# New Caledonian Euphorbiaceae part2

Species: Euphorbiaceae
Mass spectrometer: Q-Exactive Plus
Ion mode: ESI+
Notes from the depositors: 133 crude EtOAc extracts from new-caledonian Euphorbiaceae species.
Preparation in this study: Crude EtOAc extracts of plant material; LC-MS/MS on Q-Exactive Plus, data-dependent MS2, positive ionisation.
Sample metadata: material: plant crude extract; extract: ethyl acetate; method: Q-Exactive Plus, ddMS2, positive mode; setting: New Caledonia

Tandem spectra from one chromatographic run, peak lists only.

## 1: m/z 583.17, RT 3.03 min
247.0962	616
248.1011	137
259.0963	158
273.1118	223
277.1069	999
278.1101	166
287.1274	333
301.1064	495
325.1069	224
343.1175	554

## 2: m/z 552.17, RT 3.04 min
153.0182	748
154.0216	347
247.0965	473
248.0999	434
249.1020	338
277.1070	999
278.1104	854
279.1126	940
344.1216	314
345.1235	594

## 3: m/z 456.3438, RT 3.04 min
96.0810	40
114.0916	999
115.0950	46
209.1648	47
227.1749	95
228.1593	291
245.1853	100
340.2586	42
341.2426	96
358.2686	73

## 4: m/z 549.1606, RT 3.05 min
153.0181	447
247.0963	404
259.0963	148
273.1116	165
277.1068	999
287.1270	237
297.1114	85
301.1066	266
325.1069	243
343.1168	418

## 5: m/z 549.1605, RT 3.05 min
153.0180	531
247.0960	443
259.0960	141
273.1114	160
277.1065	999
278.1099	243
287.1272	210
301.1064	268
325.1064	193
343.1170	381

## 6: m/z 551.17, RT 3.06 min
114.0911	443
153.0181	730
247.0959	445
248.0994	382
277.1063	757
278.1099	999
279.1119	297
302.1094	326
343.1169	339
344.1203	509

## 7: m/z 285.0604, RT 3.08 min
55.0185	75
69.0340	242
85.0288	91
97.0286	145
114.0914	248
115.0390	64
127.0389	56
153.0179	999
224.9267	52

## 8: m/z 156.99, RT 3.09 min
53.9397	60
74.9380	175
78.9974	171
92.9483	59
97.0078	294
106.9921	887
115.9640	628
125.0024	999
126.9554	76
133.9744	105

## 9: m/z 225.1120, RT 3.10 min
57.0706	120
85.0652	72
137.0597	203
153.0545	199
165.0546	420
169.0495	999
179.1066	116
183.0651	104
207.1015	351
225.1119	542

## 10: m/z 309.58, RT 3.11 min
85.0287	44
153.0181	999
154.0213	59
225.1126	55
263.0581	78
281.0695	317
299.0799	553
300.0833	41

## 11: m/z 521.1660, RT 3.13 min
153.0181	999
207.0656	117
225.1123	72
231.0648	112
237.1119	86
249.1117	194
263.1275	138
291.1221	179
315.1219	216
333.1331	90

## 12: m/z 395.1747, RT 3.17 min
63.9651	57
98.0966	999
182.1536	161
311.1165	510
312.1193	33

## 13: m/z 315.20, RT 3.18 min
64.0800	132
64.0838	157
81.0339	95
127.0392	47
153.0181	999
173.0955	131
185.0963	91
187.1111	156
213.1270	231
279.1740	80

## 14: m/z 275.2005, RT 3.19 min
81.0704	620
91.0546	590
93.0702	360
95.0859	388
105.0701	641
107.0857	434
119.0855	681
133.1011	899
147.1165	576
275.2002	999

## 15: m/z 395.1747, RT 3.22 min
98.0966	999
182.1536	165
311.1165	519
312.1192	32

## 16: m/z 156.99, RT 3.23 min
53.9397	58
74.9380	196
78.9974	167
92.9484	60
97.0078	303
106.9921	850
115.9641	626
125.0025	999
126.9553	77
133.9745	124

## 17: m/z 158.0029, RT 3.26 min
55.9350	204
78.9974	203
97.0078	300
106.9921	999
115.9641	117
117.9595	51
125.0025	983
128.9506	236
135.9452	122
146.9611	59

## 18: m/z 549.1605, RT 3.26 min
153.0181	715
247.0958	316
255.0246	64
259.0962	206
277.1066	999
297.1135	68
301.1064	130
325.1060	58
343.1163	332
467.3422	61

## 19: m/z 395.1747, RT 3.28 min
98.0966	999
182.1535	147
311.1163	495
312.1205	35

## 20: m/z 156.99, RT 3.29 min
53.9397	65
74.9380	200
78.9974	180
92.9484	62
97.0078	309
106.9921	863
115.9641	698
125.0025	999
126.9553	81
133.9745	120

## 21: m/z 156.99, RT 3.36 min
53.9398	55
74.9380	208
78.9975	168
92.9484	71
97.0079	316
106.9921	815
115.9641	707
125.0025	999
126.9554	80
133.9745	128

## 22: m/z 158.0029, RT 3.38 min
55.9350	185
78.9974	196
90.9480	48
97.0078	310
106.9921	983
115.9641	109
125.0025	999
128.9507	232
135.9452	121
146.9610	72

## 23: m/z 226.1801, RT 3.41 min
69.0704	299
81.0702	746
83.0859	758
93.0703	278
95.0857	585
97.1014	509
107.0858	425
121.1012	383
163.1478	478
180.1743	999

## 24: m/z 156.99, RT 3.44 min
53.9397	59
74.9380	231
78.9974	170
92.9484	69
97.0079	293
106.9921	866
115.9641	767
125.0025	999
126.9554	89
133.9745	141

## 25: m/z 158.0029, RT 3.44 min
55.9350	195
78.9974	190
90.9479	46
97.0078	309
106.9921	951
115.9641	109
125.0024	999
128.9507	237
135.9451	107
146.9610	67

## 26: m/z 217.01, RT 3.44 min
61.0112	153
79.0218	42
138.9999	61
155.0703	37
157.0107	999
174.9848	45

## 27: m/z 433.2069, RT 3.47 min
55.0549	63
64.0004	32
83.0496	103
111.0442	247
127.0752	62
129.0545	31
155.0701	999
156.0733	47
173.0806	215
217.1068	83

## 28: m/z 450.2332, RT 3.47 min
111.0442	161
127.0751	34
153.0184	47
155.0700	999
156.0735	42
173.0806	283
217.1067	166
433.2055	38

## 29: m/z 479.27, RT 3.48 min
64.0417	999
155.0703	240
199.8397	65
268.8331	60
293.3124	64
315.2408	66
315.6784	56
429.2257	63

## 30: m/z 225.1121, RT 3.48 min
57.0705	101
137.0117	71
137.0597	128
153.0545	182
165.0068	241
165.0545	424
169.0495	999
183.0654	74
207.1013	237
225.1118	515

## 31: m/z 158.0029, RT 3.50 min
55.9351	182
78.9975	201
97.0079	289
106.9922	999
115.9642	123
117.9596	52
125.0026	960
128.9507	230
135.9453	112
146.9612	54

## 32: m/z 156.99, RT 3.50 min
53.9398	58
74.9381	262
78.9975	165
92.9484	85
97.0079	314
106.9922	845
115.9642	812
125.0025	999
126.9554	88
133.9746	132

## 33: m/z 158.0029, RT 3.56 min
55.9350	184
78.9974	208
97.0078	303
106.9921	999
115.9641	132
117.9594	50
125.0025	981
128.9507	241
135.9452	114
146.9610	57

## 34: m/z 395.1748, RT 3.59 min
98.0967	999
182.1535	143
311.1163	494

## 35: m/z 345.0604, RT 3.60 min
65.0394	132
257.1171	182
285.0391	109
313.0334	999
314.0385	133
315.0115	96
329.0270	82
330.0363	939
331.0395	84
345.0598	730

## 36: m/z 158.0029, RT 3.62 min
55.9351	174
74.9381	52
78.9975	202
97.0079	289
106.9922	999
115.9642	128
117.9596	56
125.0026	951
128.9508	225
135.9452	116

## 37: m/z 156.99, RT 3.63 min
53.9397	58
74.9381	266
78.9975	166
92.9484	94
97.0079	304
106.9922	870
115.9642	855
125.0025	999
126.9555	83
133.9746	154

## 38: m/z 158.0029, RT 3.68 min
55.9351	174
78.9975	209
97.0079	296
106.9922	999
115.9642	131
117.9596	57
125.0025	937
128.9507	214
135.9453	110
146.9612	56

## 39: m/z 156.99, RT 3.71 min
53.9398	64
74.9381	274
78.9976	176
92.9485	92
97.0080	321
106.9923	904
115.9643	885
125.0026	999
126.9555	77
133.9746	168

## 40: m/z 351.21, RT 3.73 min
79.0216	106
93.0704	52
119.0866	68
179.8077	60
197.8858	59
273.9262	79
319.1866	80
351.2132	999

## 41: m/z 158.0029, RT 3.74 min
55.9351	171
74.9380	54
78.9975	204
97.0079	291
106.9922	999
115.9642	142
117.9595	64
125.0025	931
128.9507	200
135.9452	102

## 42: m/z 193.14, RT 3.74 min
72.0449	41
100.0760	69
119.0492	999
120.0525	156
193.1415	101

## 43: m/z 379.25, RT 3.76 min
54.0583	31
83.0608	43
153.8048	30
193.1205	36
195.0989	367
210.9498	40
348.2623	138
379.2451	999

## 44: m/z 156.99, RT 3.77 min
53.9397	44
74.9380	263
78.9974	162
92.9484	74
97.0079	302
106.9921	897
115.9641	808
125.0025	999
126.9554	73
133.9744	143

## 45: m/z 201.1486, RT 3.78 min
57.0341	245
57.0705	999
67.0548	79
89.0601	118
103.0756	53
109.1013	106
127.1117	212
145.1221	98
201.1478	133

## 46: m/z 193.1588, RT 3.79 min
93.0702	248
105.0700	229
107.0857	677
119.0493	224
119.0856	274
133.1011	390
135.1167	999
137.0959	204
175.1478	664
193.1583	634

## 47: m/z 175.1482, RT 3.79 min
69.0703	75
81.0703	170
95.0857	118
105.0701	181
106.9922	65
107.0859	80
119.0856	594
133.1011	592
147.1166	176
175.1480	999

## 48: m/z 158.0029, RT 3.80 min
55.9350	164
74.9380	52
78.9975	200
97.0079	311
106.9921	999
115.9641	125
125.0025	969
128.9507	215
135.9452	105
146.9611	67

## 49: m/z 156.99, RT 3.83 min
53.9397	48
74.9380	294
78.9975	173
92.9484	82
97.0079	337
106.9921	889
115.9641	896
125.0025	999
126.9553	76
133.9745	162

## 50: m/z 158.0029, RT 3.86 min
55.9351	156
74.9380	57
78.9975	199
97.0079	292
106.9922	999
115.9642	136
117.9596	60
125.0025	952
128.9507	198
135.9452	99

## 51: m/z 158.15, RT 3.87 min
55.9350	222
78.9975	204
97.0079	307
102.0915	208
106.9921	992
125.0025	999
128.9507	274
135.9452	135
146.9611	74
158.1537	445

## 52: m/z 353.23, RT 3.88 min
63.9433	503
63.9469	141
69.0340	906
79.0213	44
95.0859	40
165.0545	999
215.0101	670
285.0526	376
320.0641	41
353.2292	649

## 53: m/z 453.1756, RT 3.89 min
55.0549	67
83.0496	163
111.0443	195
127.0754	86
149.0233	315
155.0701	935
193.0495	999
237.0755	341
255.0859	152
281.1017	240

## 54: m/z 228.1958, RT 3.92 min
55.0550	216
67.0549	351
69.0705	198
81.0704	491
83.0861	402
95.0859	999
97.1015	207
109.1015	619
175.1479	250
212.0653	485

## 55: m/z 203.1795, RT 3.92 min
81.0704	281
84.9602	470
95.0859	575
105.0702	347
107.0859	345
109.1015	452
119.0857	513
133.1012	408
147.1168	572
203.1793	999

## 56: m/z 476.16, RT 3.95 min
78.1048	83
116.0989	92
361.0418	90
476.1609	999

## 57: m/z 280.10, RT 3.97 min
65.0399	63
81.0702	35
149.0230	147
201.0461	257
202.0495	42
219.0566	932
220.0597	168
234.9511	43
280.0961	999

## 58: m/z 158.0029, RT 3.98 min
55.9350	157
74.9380	66
78.9975	193
97.0079	280
102.0916	96
106.9921	999
115.9642	167
125.0025	935
128.9507	190
135.9451	89

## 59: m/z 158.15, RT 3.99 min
55.9350	197
78.9974	191
97.0078	310
102.0915	89
106.9921	999
117.9595	93
125.0024	954
128.9506	250
135.9451	125
158.1536	200

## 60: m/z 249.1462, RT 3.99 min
80.0237	67
175.1090	113
188.9249	34
203.9380	68
217.1196	999
218.1228	70
226.9269	72

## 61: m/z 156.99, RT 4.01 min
53.9397	50
74.9380	301
78.9975	168
92.9484	96
97.0079	300
106.9921	838
115.9641	999
125.0025	980
126.9552	62
133.9745	180

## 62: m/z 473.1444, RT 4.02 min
149.0231	999
175.0389	176
193.0493	534
341.0650	561
342.0685	58
359.0753	314
385.0911	584
386.0934	95
429.1176	242
473.1435	78

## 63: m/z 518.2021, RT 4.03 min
63.9476	999
80.9870	52
114.0911	245
149.0230	82
205.0481	72
225.9622	61
259.3076	53

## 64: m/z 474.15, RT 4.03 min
149.0231	999
150.0264	141
175.0388	139
193.0492	491
341.0649	457
342.0682	145
359.0753	247
385.0910	434
386.0946	163
429.1179	158

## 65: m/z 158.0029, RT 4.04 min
55.9351	151
78.9975	189
97.0079	289
102.0916	69
106.9922	999
115.9642	148
117.9596	65
125.0025	928
128.9507	173
135.9453	98

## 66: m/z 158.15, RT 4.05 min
55.9351	191
78.9975	182
97.0079	311
106.9921	950
117.9596	74
125.0025	999
128.9507	227
135.9452	119
146.9611	64
158.1537	135

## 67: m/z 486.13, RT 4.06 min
121.0285	569
322.0831	133
323.0904	214
349.0699	999
350.0729	346
365.1015	251
366.1029	73
467.1122	391
468.1138	203
486.1249	462

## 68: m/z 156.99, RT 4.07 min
53.9397	43
74.9380	310
78.9974	155
92.9484	103
97.0078	298
106.9921	838
115.9641	999
125.0025	937
126.9554	59
133.9745	183

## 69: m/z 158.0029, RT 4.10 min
55.9350	147
74.9380	64
78.9975	203
97.0079	308
106.9921	999
115.9642	170
117.9596	80
125.0025	977
128.9507	192
135.9453	89

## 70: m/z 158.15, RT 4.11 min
55.9350	197
78.9975	183
97.0079	320
106.9921	966
117.9595	91
125.0025	999
128.9507	225
135.9452	125
146.9611	61
158.1537	124

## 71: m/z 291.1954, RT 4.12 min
79.0547	409
81.0704	629
91.0546	336
107.0859	469
117.0698	355
119.0855	999
131.0855	342
145.1010	355
147.0802	684
161.0960	323

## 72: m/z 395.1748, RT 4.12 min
65.0399	69
98.0967	999
182.1539	158
311.1166	495
312.1175	40

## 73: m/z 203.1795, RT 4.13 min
81.0703	195
84.9601	230
95.0858	532
107.0857	293
109.1013	394
121.1013	183
133.1011	200
147.1166	422
161.1324	170
203.1792	999

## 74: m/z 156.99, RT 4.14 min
53.9397	41
74.9380	301
78.9975	163
92.9485	105
97.0079	271
106.9922	754
115.9642	999
125.0025	866
126.9553	50
133.9745	175

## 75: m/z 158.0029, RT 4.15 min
55.9351	135
74.9381	61
78.9975	195
97.0079	285
106.9922	999
115.9642	162
117.9596	71
125.0026	916
128.9508	187
135.9453	92

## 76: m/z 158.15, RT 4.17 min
55.9351	178
78.9975	173
97.0079	317
106.9921	906
117.9596	88
125.0025	999
128.9507	219
135.9452	114
146.9611	64
158.1538	112

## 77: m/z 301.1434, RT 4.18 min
213.1271	73
217.0856	999
223.1113	87
226.2159	164
237.1252	92
241.1219	374
243.1015	141
255.1379	106
265.1213	92
283.1320	172

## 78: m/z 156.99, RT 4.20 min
74.9380	301
78.9975	156
92.9485	95
97.0079	295
106.9922	837
110.0714	43
115.9642	999
125.0025	933
126.9554	63
133.9745	172

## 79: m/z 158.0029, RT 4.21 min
55.9351	153
74.9380	81
78.9975	205
97.0079	303
106.9922	999
115.9642	201
117.9596	76
125.0025	950
128.9507	167
135.9452	92

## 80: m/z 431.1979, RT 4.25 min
195.0916	75
220.0866	999
221.0899	59
237.1131	200
313.1438	467
431.1973	826

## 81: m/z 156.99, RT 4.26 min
53.9398	43
74.9380	320
78.9975	167
92.9484	97
97.0079	320
106.9922	872
115.9642	999
125.0025	964
126.9554	59
133.9745	200

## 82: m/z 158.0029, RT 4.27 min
55.9351	145
74.9380	66
78.9975	204
97.0079	294
106.9921	999
115.9642	184
117.9596	68
125.0025	916
128.9507	160
135.9453	74

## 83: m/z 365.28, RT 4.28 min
126.0526	789
240.2322	725
262.2132	322
284.0678	32
307.2381	47
307.2717	999
308.2746	54

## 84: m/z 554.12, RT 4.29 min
167.0339	73
349.0709	94
387.0857	78
391.0811	292
392.0840	106
417.0603	529
418.0641	214
435.0713	58
511.1022	79
554.1163	999

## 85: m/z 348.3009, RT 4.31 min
60.0563	999
69.0705	181
72.0561	67
81.0703	287
93.0703	183
95.0859	100
107.0858	207
196.1806	163
212.1757	88
348.3001	94

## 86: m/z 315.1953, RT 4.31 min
121.1011	133
123.1170	160
135.0802	95
153.0179	88
163.0753	885
165.1273	999
189.0908	284
229.1218	139
297.1858	93
315.1936	125

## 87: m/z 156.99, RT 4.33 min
53.9398	34
74.9381	304
78.9975	129
92.9484	102
97.0079	248
106.9922	727
115.9642	999
125.0026	785
126.9554	46
133.9746	185

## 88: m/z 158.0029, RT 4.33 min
55.9351	126
74.9380	75
78.9975	195
97.0079	303
106.9922	999
115.9642	199
117.9597	77
125.0025	960
128.9507	151
135.9453	84

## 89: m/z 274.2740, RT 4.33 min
79.0216	112
88.0761	106
105.0701	107
106.0864	103
107.0857	92
119.0854	141
133.1012	145
147.1169	93
256.2630	118
274.2737	999

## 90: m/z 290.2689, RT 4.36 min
56.0502	126
57.0705	104
58.0659	137
71.0860	83
74.0606	200
88.0762	125
118.0864	90
122.0813	202
242.2475	999
290.2689	751

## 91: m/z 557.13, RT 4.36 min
167.0338	860
168.0372	351
185.0444	219
186.0479	98
389.1017	385
390.1049	999
391.1078	270
415.0796	59
416.0843	223
417.0847	64

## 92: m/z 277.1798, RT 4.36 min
57.0705	120
93.0704	30
179.1065	96
235.1691	999
236.1725	80
277.1795	262

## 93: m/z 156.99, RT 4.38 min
53.9398	33
74.9380	328
78.9975	132
92.9484	103
97.0079	280
106.9922	699
115.9642	999
125.0025	803
126.9553	36
133.9745	186

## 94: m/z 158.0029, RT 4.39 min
55.9351	135
74.9380	71
78.9975	179
97.0079	301
106.9922	958
115.9642	177
117.9597	77
125.0026	999
128.9508	160
135.9453	75

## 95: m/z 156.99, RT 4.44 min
72.9377	35
74.9380	331
78.9975	131
92.9484	95
97.0079	243
106.9922	729
113.9639	32
115.9642	999
125.0025	790
133.9746	169

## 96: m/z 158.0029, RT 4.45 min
55.9351	132
74.9380	85
78.9975	189
97.0079	313
106.9921	999
115.9642	220
117.9596	90
125.0025	992
128.9507	150
135.9452	73

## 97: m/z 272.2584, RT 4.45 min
57.0705	173
58.0658	305
71.0859	97
76.9051	25
104.0708	564
118.0862	27
194.9902	26
197.1334	30
254.2484	176
272.2580	999

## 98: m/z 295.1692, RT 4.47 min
95.0857	173
111.0805	360
171.0806	318
183.0806	321
195.0803	258
197.0958	999
209.0959	302
211.1115	557
234.9879	239
295.1685	155

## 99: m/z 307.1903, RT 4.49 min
55.0549	75
57.0341	209
81.0702	199
83.0496	765
93.0701	166
95.0858	147
105.0700	119
111.0442	999
119.0860	121
133.1012	69

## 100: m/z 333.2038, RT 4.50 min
245.1508	49
301.1768	999
302.1790	61
333.2038	110

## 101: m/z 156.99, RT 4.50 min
72.9377	33
74.9380	303
78.9975	126
92.9484	102
97.0079	239
106.9922	584
113.9639	31
115.9642	999
125.0025	707
133.9745	177

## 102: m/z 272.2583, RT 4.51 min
57.0706	170
58.0658	370
71.0861	104
85.1016	50
104.0709	604
272.2581	999

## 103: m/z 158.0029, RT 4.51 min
55.9351	130
57.0706	135
74.9381	95
78.9975	191
97.0079	325
106.9922	980
115.9642	250
117.9596	95
125.0026	999
128.9507	145

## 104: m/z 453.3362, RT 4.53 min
95.0858	656
107.0859	608
119.0857	595
121.1013	579
133.1012	424
145.1011	480
159.1167	572
187.1481	519
189.1637	753
201.1636	999

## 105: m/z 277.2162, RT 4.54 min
67.0548	305
79.0547	414
81.0703	530
93.0702	999
95.0859	572
107.0859	584
121.1012	655
135.1167	678
149.1323	351
277.2160	298

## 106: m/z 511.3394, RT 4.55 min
65.8347	24
65.8377	31
84.1432	30
91.7931	23
176.7508	23
235.7373	27
246.6607	25
287.5460	26
467.3470	138
511.3414	999

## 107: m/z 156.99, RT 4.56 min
74.9380	313
78.9975	130
92.9484	107
97.0079	258
106.9922	663
115.9642	999
125.0026	783
126.9552	36
133.9745	188

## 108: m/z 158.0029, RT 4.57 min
55.9351	122
74.9381	91
78.9975	180
97.0079	306
106.9922	950
115.9642	216
117.9596	91
125.0026	999
128.9507	132
135.9453	74

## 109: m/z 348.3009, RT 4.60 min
60.0562	41
69.0704	107
81.0703	113
84.0560	31
95.0860	36
135.1166	31
153.1273	40
212.1755	999
213.1791	45
348.3005	367

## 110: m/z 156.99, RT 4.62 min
74.9380	302
78.9975	116
92.9484	106
97.0079	212
106.9922	561
115.9642	999
125.0025	636
126.9555	34
133.9745	178

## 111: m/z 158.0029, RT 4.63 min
55.9351	115
74.9381	91
78.9975	183
97.0079	318
106.9922	924
115.9642	220
117.9596	93
125.0026	999
128.9508	134
135.9453	64

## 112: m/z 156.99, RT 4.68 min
74.9381	299
78.9975	105
92.9485	108
97.0079	205
106.9922	587
115.9642	999
125.0026	659
126.9556	32
133.9746	178

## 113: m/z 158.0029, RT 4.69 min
55.9351	109
74.9380	93
78.9975	186
97.0079	302
106.9921	947
115.9641	244
117.9596	99
125.0025	999
128.9507	126
135.9452	62

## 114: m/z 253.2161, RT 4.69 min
55.0547	424
67.0548	396
69.0704	999
81.0704	718
83.0861	804
95.0859	668
97.1014	569
109.1012	441
121.1014	405
135.1169	378

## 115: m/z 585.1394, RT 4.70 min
135.0439	333
163.0389	220
167.0337	457
377.1029	253
389.1017	999
390.1075	318
417.0993	404
419.1121	806
511.1393	393
539.1330	254

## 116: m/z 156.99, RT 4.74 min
74.9381	300
78.9975	105
92.9485	97
97.0079	202
106.9922	546
115.9642	999
125.0026	607
126.9555	33
133.9746	186

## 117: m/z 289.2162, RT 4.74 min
95.0857	351
107.0857	171
121.1014	221
135.1168	182
147.1167	382
173.1329	343
187.1481	208
219.1375	184
243.2102	999
289.2150	340

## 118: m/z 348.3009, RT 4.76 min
60.0562	999
69.0704	485
81.0703	546
83.0861	43
95.0859	162
107.0854	40
109.1012	55
196.1811	64
212.1755	561
348.2998	173
